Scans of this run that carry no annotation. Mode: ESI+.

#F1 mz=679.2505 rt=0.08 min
m/z 163.075: 4, 243.100: 4, 337.103: 47, 338.105: 10, 365.136: 100, 366.142: 16, 367.140: 3

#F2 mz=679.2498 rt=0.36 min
m/z 337.103: 44, 338.105: 7, 365.134: 100, 366.139: 22, 367.141: 4

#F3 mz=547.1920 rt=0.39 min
m/z 233.076: 14, 267.054: 3, 337.104: 100, 338.109: 24

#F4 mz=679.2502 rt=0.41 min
m/z 337.104: 55, 338.105: 9, 365.134: 100, 366.139: 25

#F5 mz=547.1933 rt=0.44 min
m/z 233.081: 13, 234.081: 4, 337.104: 100, 338.105: 16

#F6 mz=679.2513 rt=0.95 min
m/z 337.103: 50, 338.106: 7, 365.135: 100, 366.140: 22, 367.136: 4

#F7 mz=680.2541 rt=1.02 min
m/z 243.107: 3, 337.103: 60, 338.107: 15, 365.136: 100, 366.142: 21

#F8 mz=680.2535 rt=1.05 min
m/z 337.101: 38, 338.104: 9, 365.135: 100, 366.138: 20

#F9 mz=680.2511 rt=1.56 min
m/z 337.101: 27, 338.105: 11, 365.134: 100, 366.141: 23

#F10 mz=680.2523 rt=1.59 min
m/z 337.102: 49, 338.107: 10, 365.135: 100, 366.141: 18, 367.142: 4

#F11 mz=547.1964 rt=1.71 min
m/z 164.924: 4, 229.127: 3, 233.079: 13, 321.216: 4, 335.247: 4, 337.102: 100, 337.146: 4, 338.108: 11, 344.093: 3, 355.101: 4, 356.028: 3, 356.913: 4, 374.059: 4, 374.934: 4, 384.091: 4, 454.010: 4, 474.817: 4, 524.736: 3

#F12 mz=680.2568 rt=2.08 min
m/z 243.096: 6, 249.040: 4, 337.105: 57, 338.105: 15, 365.133: 100, 366.139: 30, 367.140: 6, 368.246: 3, 388.076: 4, 434.822: 3

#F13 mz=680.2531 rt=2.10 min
m/z 337.102: 38, 338.112: 8, 365.137: 100, 366.138: 16

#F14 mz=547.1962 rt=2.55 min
m/z 142.181: 3, 149.045: 3, 149.986: 4, 199.098: 4, 233.081: 15, 283.109: 4, 301.003: 4, 337.104: 100, 338.107: 18, 340.122: 3, 353.896: 4, 375.055: 5, 385.092: 3, 409.022: 3, 422.474: 4, 436.054: 4, 485.166: 4, 509.963: 4

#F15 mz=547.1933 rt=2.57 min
m/z 193.003: 4, 197.007: 4, 201.083: 5, 233.077: 17, 234.119: 4, 235.084: 3, 272.979: 5, 284.007: 4, 327.110: 4, 337.102: 100, 338.103: 31, 389.056: 5, 407.056: 5, 437.946: 4, 451.041: 4, 455.998: 4, 461.030: 4, 496.405: 4

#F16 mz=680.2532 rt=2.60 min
m/z 337.102: 41, 338.102: 7, 365.135: 100, 366.138: 24

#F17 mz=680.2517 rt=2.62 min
m/z 337.104: 58, 338.109: 7, 365.135: 100, 366.138: 19, 367.142: 3

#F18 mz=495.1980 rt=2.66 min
m/z 120.079: 8, 152.100: 7, 185.081: 21, 187.023: 8, 199.081: 6, 205.043: 6, 251.088: 9, 254.021: 9, 325.055: 7, 328.982: 7, 336.855: 9, 337.104: 100, 338.102: 31, 339.908: 10, 367.376: 8, 404.895: 7, 434.877: 7, 442.488: 6

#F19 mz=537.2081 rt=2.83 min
m/z 138.046: 4, 156.041: 4, 214.917: 5, 223.091: 7, 225.107: 17, 228.035: 6, 229.044: 5, 253.026: 5, 283.019: 5, 298.046: 5, 323.050: 4, 337.105: 100, 338.106: 27, 353.991: 4, 358.795: 4, 365.130: 4, 367.003: 4, 451.953: 5

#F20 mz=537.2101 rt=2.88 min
m/z 90.064: 5, 158.996: 5, 223.095: 5, 225.108: 15, 226.109: 5, 241.087: 5, 261.105: 6, 311.168: 5, 336.956: 5, 337.103: 100, 338.105: 15, 339.116: 5, 345.075: 5, 354.844: 5, 365.128: 5, 367.143: 5, 407.064: 5, 446.538: 5

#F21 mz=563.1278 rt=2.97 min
m/z 84.958: 7, 170.991: 8, 233.032: 8, 233.078: 8, 251.122: 100, 252.130: 11, 283.054: 12, 287.038: 11, 328.988: 7, 337.062: 8, 337.101: 23, 341.060: 10, 365.136: 28, 366.141: 8, 403.079: 10, 412.019: 9, 427.088: 9, 517.139: 9

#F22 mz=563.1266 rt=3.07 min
m/z 107.053: 3, 135.018: 3, 158.997: 9, 207.014: 4, 219.023: 7, 230.151: 4, 237.024: 7, 249.044: 4, 251.123: 100, 252.129: 13, 336.986: 3, 337.103: 14, 365.129: 8, 403.087: 7, 445.101: 9, 466.844: 3, 505.125: 3, 517.121: 17

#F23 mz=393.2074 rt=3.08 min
m/z 114.034: 6, 119.053: 4, 137.055: 5, 161.061: 9, 170.052: 7, 180.102: 5, 185.076: 10, 201.038: 4, 213.048: 6, 239.073: 4, 243.105: 6, 261.056: 5, 315.074: 4, 321.210: 5, 322.201: 4, 325.102: 4, 361.163: 5, 393.208: 100

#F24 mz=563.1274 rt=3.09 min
m/z 95.009: 6, 106.069: 6, 139.036: 7, 149.061: 12, 164.936: 6, 192.047: 9, 207.060: 6, 219.016: 6, 237.027: 7, 249.113: 8, 251.124: 100, 252.127: 7, 303.001: 6, 321.123: 7, 325.126: 7, 337.105: 19, 365.128: 12, 444.310: 6

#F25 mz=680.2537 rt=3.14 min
m/z 337.103: 44, 338.108: 9, 365.134: 100, 366.137: 23, 367.140: 7

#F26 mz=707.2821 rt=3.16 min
m/z 85.031: 5, 243.103: 5, 274.166: 5, 291.085: 6, 336.873: 5, 365.135: 100, 365.307: 7, 366.141: 26, 367.145: 11, 374.178: 7, 395.000: 6, 447.127: 5, 485.888: 7, 500.950: 7, 512.272: 7, 548.882: 6, 589.255: 6, 628.042: 5

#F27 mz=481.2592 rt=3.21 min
m/z 105.035: 1, 153.054: 2, 217.074: 1, 233.078: 2, 245.063: 1, 258.117: 1, 259.064: 1, 267.159: 2, 269.138: 2, 318.846: 1, 337.103: 29, 338.107: 8, 339.108: 2, 341.133: 1, 370.038: 1, 478.231: 1, 479.243: 3, 481.261: 100

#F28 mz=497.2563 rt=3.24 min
m/z 223.106: 8, 237.049: 9, 262.069: 11, 269.111: 9, 277.051: 8, 278.063: 13, 279.047: 9, 313.223: 10, 337.105: 18, 340.078: 10, 373.939: 9, 409.167: 11, 437.231: 10, 453.205: 19, 479.246: 97, 480.246: 21, 495.237: 13, 497.257: 100

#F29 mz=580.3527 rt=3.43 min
m/z 149.059: 12, 181.051: 4, 182.054: 4, 207.089: 5, 265.100: 8, 265.140: 19, 266.146: 8, 267.123: 9, 267.154: 42, 268.156: 6, 268.743: 4, 319.112: 5, 323.138: 4, 335.041: 5, 337.105: 100, 338.110: 19, 365.135: 6, 371.206: 7

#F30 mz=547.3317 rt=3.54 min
m/z 125.101: 4, 201.124: 4, 233.081: 13, 235.087: 4, 295.145: 4, 303.075: 4, 325.988: 5, 337.106: 100, 338.107: 30, 339.105: 5, 389.138: 4, 413.139: 4, 415.110: 4, 462.938: 4, 471.059: 4, 476.157: 4, 503.175: 5, 545.196: 6

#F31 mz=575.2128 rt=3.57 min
m/z 121.036: 8, 165.060: 9, 167.076: 9, 177.113: 13, 225.152: 8, 249.056: 9, 261.107: 25, 265.138: 9, 292.143: 8, 311.022: 8, 334.277: 7, 337.103: 83, 338.110: 19, 339.080: 7, 365.131: 100, 366.135: 21, 377.127: 9, 575.215: 58

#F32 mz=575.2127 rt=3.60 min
m/z 149.058: 8, 209.155: 6, 213.094: 4, 249.110: 6, 250.116: 11, 261.109: 6, 262.117: 4, 267.154: 6, 309.117: 4, 310.156: 5, 337.102: 24, 340.119: 4, 365.139: 17, 366.136: 4, 384.870: 5, 407.111: 4, 487.442: 4, 575.208: 100

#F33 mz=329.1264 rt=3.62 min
m/z 105.034: 73, 115.005: 10, 124.989: 10, 149.061: 100, 159.032: 9, 165.045: 9, 177.038: 12, 179.033: 10, 181.062: 9, 193.058: 9, 195.071: 11, 203.061: 18, 211.064: 18, 213.088: 12, 225.074: 9, 229.069: 18, 265.103: 13, 301.132: 11

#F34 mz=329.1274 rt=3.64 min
m/z 105.032: 63, 133.099: 9, 149.009: 10, 149.059: 100, 165.002: 11, 167.035: 13, 181.029: 10, 203.055: 12, 217.073: 14, 221.067: 9, 223.084: 12, 227.059: 10, 229.071: 23, 231.094: 9, 247.088: 9, 259.097: 11, 295.192: 9, 301.127: 16

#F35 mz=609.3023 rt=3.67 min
m/z 267.155: 100, 268.160: 13, 293.136: 4, 337.106: 7, 365.133: 13, 366.141: 6

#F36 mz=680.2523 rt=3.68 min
m/z 337.105: 52, 338.107: 10, 365.135: 100, 366.136: 22, 367.141: 4

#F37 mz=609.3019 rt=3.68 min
m/z 249.115: 3, 265.140: 5, 267.156: 100, 268.159: 13, 293.133: 12, 294.142: 3, 295.147: 7, 310.114: 3, 337.103: 6, 365.135: 27, 371.694: 3, 607.274: 3

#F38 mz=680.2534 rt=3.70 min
m/z 337.103: 43, 338.106: 13, 365.134: 100, 366.140: 20, 367.142: 3

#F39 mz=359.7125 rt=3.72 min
m/z 105.033: 100, 128.034: 5, 163.075: 76, 164.029: 4, 164.080: 18, 176.083: 4, 177.113: 5, 181.050: 11, 215.022: 8, 216.056: 7, 218.101: 7, 222.106: 4, 233.032: 5, 238.030: 4, 246.146: 4, 247.042: 4, 259.083: 5, 309.162: 4

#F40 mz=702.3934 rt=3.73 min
m/z 163.075: 13, 261.109: 4, 263.175: 5, 279.147: 4, 299.062: 6, 337.104: 11, 338.103: 5, 357.117: 5, 365.124: 9, 365.148: 13, 413.302: 4, 436.084: 5, 451.102: 6, 472.950: 5, 477.191: 4, 540.104: 5, 545.556: 4, 702.395: 100

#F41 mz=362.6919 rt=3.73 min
m/z 105.033: 45, 114.039: 6, 121.082: 7, 123.052: 6, 157.024: 6, 160.039: 6, 163.076: 100, 164.076: 6, 165.080: 6, 206.068: 7, 215.024: 15, 240.098: 6, 243.094: 9, 244.102: 6, 251.071: 6, 280.005: 7, 327.130: 6, 333.248: 6

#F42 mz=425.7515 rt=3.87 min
m/z 89.057: 36, 121.075: 23, 133.087: 100, 149.057: 27, 155.075: 26, 177.113: 67, 225.144: 29, 226.053: 28, 231.098: 21, 232.066: 37, 235.095: 47, 237.047: 25, 252.971: 25, 267.060: 21, 299.142: 21, 321.118: 20, 337.159: 22, 343.138: 25

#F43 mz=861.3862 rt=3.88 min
m/z 235.142: 2, 309.190: 1, 337.096: 3, 338.109: 4, 365.139: 2, 434.138: 1, 523.308: 1, 636.740: 2, 689.903: 1, 761.095: 1, 777.349: 1, 828.621: 1, 846.148: 1, 854.378: 2, 856.380: 1, 856.721: 1, 856.898: 2, 861.389: 100

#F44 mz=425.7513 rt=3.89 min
m/z 89.066: 18, 105.034: 27, 133.084: 82, 144.076: 20, 167.074: 38, 176.132: 19, 177.111: 100, 215.052: 26, 219.072: 22, 223.028: 22, 259.112: 21, 273.119: 19, 283.176: 29, 304.162: 20, 309.176: 20, 359.036: 19, 362.196: 20, 398.702: 19

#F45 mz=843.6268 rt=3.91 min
m/z 143.078: 2, 173.067: 2, 188.072: 3, 233.075: 3, 265.155: 3, 586.776: 2, 645.060: 3, 682.305: 4, 682.678: 3, 689.295: 3, 697.507: 4, 709.094: 3, 753.280: 3, 799.506: 2, 821.891: 2, 832.629: 2, 839.120: 3, 843.628: 100

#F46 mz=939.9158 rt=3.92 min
m/z 337.094: 11, 795.915: 9, 797.532: 8, 843.614: 11, 850.255: 11, 860.218: 8, 860.888: 66, 861.139: 100, 861.389: 89, 861.637: 62, 861.866: 36, 862.135: 49, 862.385: 33, 862.677: 9, 862.893: 8, 868.638: 11, 870.391: 9, 870.602: 9

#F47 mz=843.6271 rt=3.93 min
m/z 245.160: 1, 466.955: 1, 478.250: 1, 501.220: 1, 556.600: 1, 653.213: 1, 657.176: 1, 675.703: 2, 696.883: 1, 779.063: 1, 793.090: 1, 806.746: 1, 829.354: 1, 832.967: 1, 838.885: 2, 839.144: 1, 839.891: 1, 843.627: 100

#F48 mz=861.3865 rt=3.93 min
m/z 278.092: 2, 597.121: 2, 689.319: 1, 689.515: 1, 689.715: 2, 702.867: 2, 828.653: 1, 838.354: 1, 843.375: 2, 848.987: 2, 850.044: 2, 850.423: 2, 853.126: 2, 855.882: 2, 856.366: 2, 859.239: 2, 859.380: 2, 861.387: 100

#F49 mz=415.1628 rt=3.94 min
m/z 171.032: 3, 189.041: 6, 207.053: 8, 209.047: 19, 219.052: 3, 227.058: 56, 228.061: 9, 229.091: 3, 245.069: 100, 246.068: 8, 263.079: 78, 264.078: 5, 265.081: 3, 281.086: 4

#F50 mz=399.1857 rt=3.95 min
m/z 191.076: 13, 193.071: 16, 203.111: 4, 209.048: 5, 211.088: 51, 212.082: 5, 212.099: 4, 213.077: 4, 229.092: 100, 230.093: 25, 231.089: 14, 245.069: 8, 247.101: 78, 248.105: 11, 249.096: 6, 381.174: 17, 383.170: 4, 399.189: 18

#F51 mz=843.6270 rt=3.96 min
m/z 365.137: 3, 484.956: 3, 501.165: 2, 501.212: 2, 522.997: 2, 621.604: 2, 655.218: 2, 656.039: 2, 681.679: 2, 689.500: 4, 786.508: 2, 787.219: 2, 814.205: 2, 832.440: 2, 834.870: 2, 839.623: 2, 841.985: 3, 843.627: 100

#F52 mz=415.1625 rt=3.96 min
m/z 134.027: 6, 153.020: 10, 178.998: 7, 179.042: 6, 189.046: 7, 194.000: 6, 207.053: 19, 209.043: 16, 215.026: 7, 227.057: 45, 229.090: 20, 233.077: 9, 245.069: 100, 245.130: 6, 246.073: 11, 263.078: 71, 264.089: 14, 281.090: 7

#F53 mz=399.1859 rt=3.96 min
m/z 97.064: 10, 191.082: 9, 193.067: 8, 205.048: 5, 209.058: 6, 211.090: 30, 212.091: 9, 229.093: 76, 230.093: 23, 231.086: 10, 243.031: 6, 245.069: 23, 247.102: 100, 248.105: 15, 249.104: 9, 319.036: 8, 381.176: 9, 399.188: 9

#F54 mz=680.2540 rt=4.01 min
m/z 337.103: 54, 338.109: 12, 365.135: 100, 366.138: 18

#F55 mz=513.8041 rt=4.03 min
m/z 133.083: 25, 144.074: 14, 177.112: 20, 221.137: 19, 233.078: 100, 234.082: 16, 235.115: 8, 239.147: 7, 283.016: 12, 283.172: 16, 303.156: 12, 305.134: 10, 306.096: 9, 307.148: 8, 309.195: 10, 355.163: 12, 409.047: 8, 460.720: 8

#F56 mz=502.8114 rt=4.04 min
m/z 133.085: 12, 177.112: 6, 215.022: 10, 233.077: 47, 234.085: 7, 249.050: 11, 267.051: 33, 285.064: 43, 286.064: 9, 290.039: 7, 293.135: 16, 295.048: 78, 295.148: 31, 299.042: 6, 313.059: 100, 314.063: 8, 459.131: 7, 501.213: 7

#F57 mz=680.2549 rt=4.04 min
m/z 129.066: 5, 133.055: 3, 149.068: 6, 181.046: 3, 201.045: 3, 209.083: 3, 222.079: 7, 233.076: 7, 251.075: 6, 337.103: 68, 338.106: 10, 339.126: 7, 365.133: 100, 366.140: 29, 367.137: 4, 367.172: 4, 393.005: 4

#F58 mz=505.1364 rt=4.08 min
m/z 160.990: 17, 179.000: 19, 197.012: 25, 215.022: 77, 216.024: 4, 233.032: 11, 233.076: 11, 249.042: 27, 267.052: 66, 268.054: 5, 285.063: 100, 286.066: 8, 295.047: 63, 295.150: 17, 296.051: 7, 298.025: 5, 313.059: 39, 314.059: 6

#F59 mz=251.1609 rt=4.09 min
m/z 103.911: 8, 105.035: 49, 118.977: 8, 119.087: 9, 130.999: 8, 145.013: 8, 145.050: 7, 148.935: 9, 160.992: 46, 165.991: 7, 166.999: 10, 167.074: 8, 179.001: 42, 182.041: 8, 197.010: 21, 202.014: 24, 214.004: 7, 215.023: 100

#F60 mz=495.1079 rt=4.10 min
m/z 105.034: 8, 151.036: 17, 160.990: 11, 179.002: 16, 197.010: 18, 215.022: 77, 216.028: 6, 233.035: 6, 233.076: 5, 241.040: 8, 249.042: 31, 267.053: 82, 268.052: 11, 283.106: 5, 283.147: 9, 285.016: 12, 285.064: 100, 303.026: 30

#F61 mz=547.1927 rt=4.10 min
m/z 233.078: 13, 337.103: 100, 338.106: 18, 339.109: 4

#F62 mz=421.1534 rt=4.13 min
m/z 105.033: 45, 111.080: 8, 149.061: 100, 164.068: 9, 181.058: 7, 197.099: 7, 199.062: 10, 211.067: 18, 211.093: 8, 217.071: 13, 219.083: 12, 225.059: 7, 229.073: 18, 230.082: 9, 239.140: 7, 247.084: 49, 248.087: 8, 251.125: 9

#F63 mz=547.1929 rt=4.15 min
m/z 233.078: 12, 337.103: 100, 338.107: 20

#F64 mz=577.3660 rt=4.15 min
m/z 133.087: 7, 177.110: 6, 233.075: 5, 337.103: 11, 365.135: 100, 366.138: 29, 367.135: 5

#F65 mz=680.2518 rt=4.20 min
m/z 337.103: 46, 337.193: 3, 338.109: 11, 365.135: 100, 366.137: 27

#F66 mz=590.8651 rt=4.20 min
m/z 87.045: 11, 133.087: 14, 143.090: 10, 177.110: 15, 209.155: 16, 277.102: 94, 277.140: 30, 278.108: 35, 279.117: 12, 279.155: 28, 309.181: 11, 313.809: 12, 337.102: 82, 338.106: 19, 365.137: 100, 366.140: 37, 508.091: 13, 513.207: 12

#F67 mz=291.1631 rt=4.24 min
m/z 121.044: 3, 149.057: 3, 157.068: 5, 175.080: 15, 176.081: 3, 191.054: 4, 193.091: 100, 194.094: 21, 195.089: 18, 209.069: 16, 213.096: 6, 231.106: 11, 232.116: 3, 255.144: 8, 273.153: 18, 274.154: 5

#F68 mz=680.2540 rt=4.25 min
m/z 337.105: 48, 338.107: 14, 365.135: 100, 366.141: 18

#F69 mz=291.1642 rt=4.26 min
m/z 105.035: 4, 128.061: 3, 139.059: 4, 157.070: 6, 175.080: 27, 191.058: 4, 193.091: 100, 194.094: 11, 195.088: 21, 197.010: 3, 209.070: 13, 210.077: 4, 231.108: 11, 255.149: 3, 273.152: 9, 274.154: 3, 275.153: 8

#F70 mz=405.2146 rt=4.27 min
m/z 105.034: 10, 107.089: 5, 149.061: 6, 173.047: 8, 174.050: 7, 191.058: 27, 197.012: 7, 197.077: 4, 199.048: 6, 203.076: 5, 209.069: 100, 210.070: 13, 214.054: 6, 215.073: 4, 227.077: 4, 267.061: 6, 307.145: 11, 308.126: 5

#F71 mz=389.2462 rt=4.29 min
m/z 145.023: 6, 160.988: 6, 176.080: 5, 181.048: 6, 191.055: 7, 193.093: 12, 203.097: 6, 209.068: 19, 225.094: 6, 242.102: 6, 245.065: 6, 251.072: 7, 255.142: 6, 264.039: 7, 308.959: 6, 346.000: 6, 375.203: 7, 389.250: 100

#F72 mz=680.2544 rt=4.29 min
m/z 133.087: 5, 337.103: 55, 338.108: 9, 365.135: 100, 366.137: 22, 367.135: 6

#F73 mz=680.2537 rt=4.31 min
m/z 337.105: 47, 338.108: 9, 365.134: 100, 366.137: 24

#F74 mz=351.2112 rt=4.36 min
m/z 105.032: 11, 108.085: 8, 131.089: 9, 133.067: 9, 153.053: 10, 166.057: 8, 168.082: 8, 171.103: 9, 179.001: 11, 205.113: 8, 215.022: 25, 232.063: 7, 233.103: 8, 239.090: 10, 295.108: 7, 335.179: 8, 349.199: 9, 351.211: 100

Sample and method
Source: Homo sapiens
Instrument: maXis
Study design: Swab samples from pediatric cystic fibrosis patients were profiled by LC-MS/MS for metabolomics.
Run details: method: maXis LC-MS/MS; clinical group: pediatric cystic fibrosis
Project: Pediatric CF samples
Tags: Cystic fibrosis, pediatric
Accession: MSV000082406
